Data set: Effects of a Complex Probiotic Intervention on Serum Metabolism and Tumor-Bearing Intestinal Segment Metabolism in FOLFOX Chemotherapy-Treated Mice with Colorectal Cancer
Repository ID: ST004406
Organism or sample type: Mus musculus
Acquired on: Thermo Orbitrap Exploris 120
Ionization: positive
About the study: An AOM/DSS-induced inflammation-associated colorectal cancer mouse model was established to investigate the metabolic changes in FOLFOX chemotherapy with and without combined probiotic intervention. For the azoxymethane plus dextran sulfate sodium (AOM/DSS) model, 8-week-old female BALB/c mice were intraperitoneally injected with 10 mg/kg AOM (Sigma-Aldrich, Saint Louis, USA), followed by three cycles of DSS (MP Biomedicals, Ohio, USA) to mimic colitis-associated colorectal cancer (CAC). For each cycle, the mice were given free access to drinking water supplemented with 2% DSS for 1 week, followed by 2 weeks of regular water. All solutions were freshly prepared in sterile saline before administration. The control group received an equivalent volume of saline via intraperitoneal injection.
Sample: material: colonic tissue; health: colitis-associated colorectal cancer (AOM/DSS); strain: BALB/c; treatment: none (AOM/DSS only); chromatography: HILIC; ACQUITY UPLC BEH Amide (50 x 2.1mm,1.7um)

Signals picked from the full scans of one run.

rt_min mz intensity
4.07 91.050 7.4e5
4.07 84.044 5.9e5
4.07 176.103 5.5e5
4.07 411.745 5.3e5
4.07 272.088 5.2e5
4.07 397.208 4.7e5
4.07 261.119 4.6e5
4.07 362.084 4.5e5
4.07 492.979 4.4e5
4.07 414.246 4.2e5
4.07 363.187 4.0e5
4.07 278.160 4.0e5
4.07 430.193 3.6e5
4.07 404.167 3.0e5
4.07 166.086 2.8e5
4.07 159.076 2.5e5
4.07 277.085 2.5e5
4.07 102.055 2.3e5
4.07 102.128 2.3e5
4.07 274.103 2.3e5
4.07 323.102 2.2e5
4.07 266.124 2.1e5
4.07 129.066 2.1e5
4.07 168.077 1.7e5
4.07 498.987 1.7e5
4.08 83.060 2.7e6
4.08 292.114 1.7e6
4.08 373.030 1.5e6
4.08 379.038 1.4e6
4.08 260.171 1.4e6
4.08 426.048 1.3e6
4.08 203.102 1.2e6
4.08 691.122 1.0e6
4.08 221.113 9.1e5
4.08 395.012 6.6e5
4.08 276.193 5.8e5
4.08 170.092 5.2e5
4.08 276.166 4.7e5
4.08 285.119 4.1e5
4.08 280.092 3.9e5
4.08 359.156 3.6e5
4.08 177.123 3.4e5
4.08 468.094 2.6e5
4.08 359.204 2.4e5
4.08 439.047 2.3e5
4.08 98.984 2.1e5
4.08 70.065 2.1e5
4.08 432.223 2.0e5
4.08 185.092 2.0e5
4.08 329.157 1.9e5
4.08 703.575 1.8e5
4.08 351.158 1.8e5
4.08 388.230 1.8e5
4.08 385.129 1.5e5
4.08 302.146 1.5e5
4.09 247.129 2.8e6
4.09 370.052 5.6e5
4.09 432.702 2.9e5
4.09 271.103 2.6e5
4.09 227.114 2.2e5
4.09 332.131 1.9e5
4.09 337.143 1.8e5
4.09 288.130 1.5e5
4.10 324.059 1.2e6
4.10 405.197 9.7e5
4.10 346.040 5.2e5
4.10 336.140 2.0e5
4.10 392.034 1.6e5
4.10 362.015 1.5e5
4.12 216.985 4.5e5
4.12 112.050 2.9e5
4.12 250.645 2.6e5
4.12 232.958 2.3e5
4.12 492.241 2.1e5
4.12 163.050 2.0e5
4.12 361.183 2.0e5
4.12 303.047 1.9e5
4.13 180.088 2.2e6
4.13 317.193 7.7e5
4.13 157.083 4.8e5
4.13 333.188 3.6e5
4.13 126.102 2.8e5
4.13 416.225 2.7e5
4.13 343.197 2.6e5
4.13 626.308 2.2e5
4.13 233.113 2.1e5
4.13 391.193 1.5e5
4.14 248.160 9.6e5
4.14 289.187 5.3e5
4.14 364.065 4.2e5
4.14 568.139 3.7e5
4.14 188.114 2.3e5
4.14 240.132 2.3e5
4.14 238.135 2.1e5
4.14 212.043 1.9e5
4.14 184.958 1.8e5
4.14 269.161 1.7e5
4.15 114.066 2.8e6
4.15 315.080 2.3e6
4.15 244.022 1.6e6
4.15 266.003 9.9e5
4.15 275.160 9.4e5
4.15 313.064 8.3e5
4.15 375.199 6.8e5
4.15 568.184 3.5e5
4.15 475.263 3.4e5
4.15 287.985 3.0e5
4.15 274.990 2.9e5
4.15 331.044 2.7e5
4.15 281.977 2.2e5
4.15 201.123 1.9e5
4.15 211.191 1.9e5
4.15 290.964 1.6e5
4.15 345.213 1.5e5
4.16 290.146 1.9e6
4.16 489.115 1.5e6
4.16 374.215 1.4e6
4.16 112.087 4.6e5
4.16 511.097 2.1e5
4.17 361.079 2.7e6
4.17 261.156 1.6e6
4.17 174.135 1.3e6
4.17 377.053 9.3e5
4.17 420.163 7.3e5
4.17 405.210 3.3e5
4.17 404.226 2.3e5
4.17 342.166 2.3e5
4.17 182.058 2.3e5
4.17 216.134 1.8e5
4.17 193.028 1.6e5
4.17 270.168 1.6e5
4.18 345.071 2.3e6
4.18 447.068 6.6e5
4.18 363.082 6.3e5
4.18 383.061 4.1e5
4.18 204.086 3.0e5
4.18 399.035 1.8e5
4.18 229.154 1.8e5
4.18 423.048 1.7e5
4.18 294.148 1.6e5
4.18 386.240 1.5e5
4.18 357.225 1.5e5
4.20 356.076 1.6e6
4.20 476.246 7.0e5
4.20 378.058 5.8e5
4.20 300.203 4.6e5
4.20 245.149 3.1e5
4.20 654.096 2.9e5
4.20 400.040 2.2e5
4.20 343.234 1.9e5
4.21 349.054 2.7e6
4.21 137.046 5.2e5
4.21 347.192 1.8e5
4.21 408.992 1.7e5
4.21 360.199 1.7e5
4.22 275.171 2.9e6
4.22 371.036 1.3e6
4.22 343.209 9.2e5
4.22 259.092 7.7e5
4.22 387.010 3.7e5
4.22 346.208 3.3e5
4.22 262.140 3.2e5
4.22 393.018 3.1e5
4.22 258.144 2.2e5
4.22 213.098 2.2e5
4.22 124.024 2.2e5
4.22 347.167 1.6e5
4.22 243.109 1.5e5
4.23 308.102 1.8e6
4.23 375.199 1.4e6
4.23 407.229 6.2e5
4.23 140.002 5.3e5
4.23 324.045 5.2e5
4.23 302.064 3.4e5
4.23 84.081 2.4e5
4.23 531.292 2.3e5
4.23 340.019 1.5e5
4.24 284.053 8.9e5
4.24 181.028 4.7e5
4.24 361.183 3.2e5
4.24 390.210 3.1e5
4.24 486.115 2.9e5
4.24 140.093 2.4e5
4.24 445.158 2.1e5
4.24 362.203 1.8e5
4.24 292.982 1.7e5
4.24 315.172 1.6e5
4.25 289.162 2.5e6
4.25 223.082 1.0e6
4.25 263.087 6.3e5
4.25 374.156 4.2e5
4.25 653.112 3.9e5
4.25 156.149 3.9e5
4.25 397.256 3.5e5
4.25 245.077 3.2e5
4.25 503.258 2.4e5
4.25 233.150 2.1e5
4.25 285.069 1.6e5
4.27 165.051 1.0e6
4.27 72.081 8.0e5
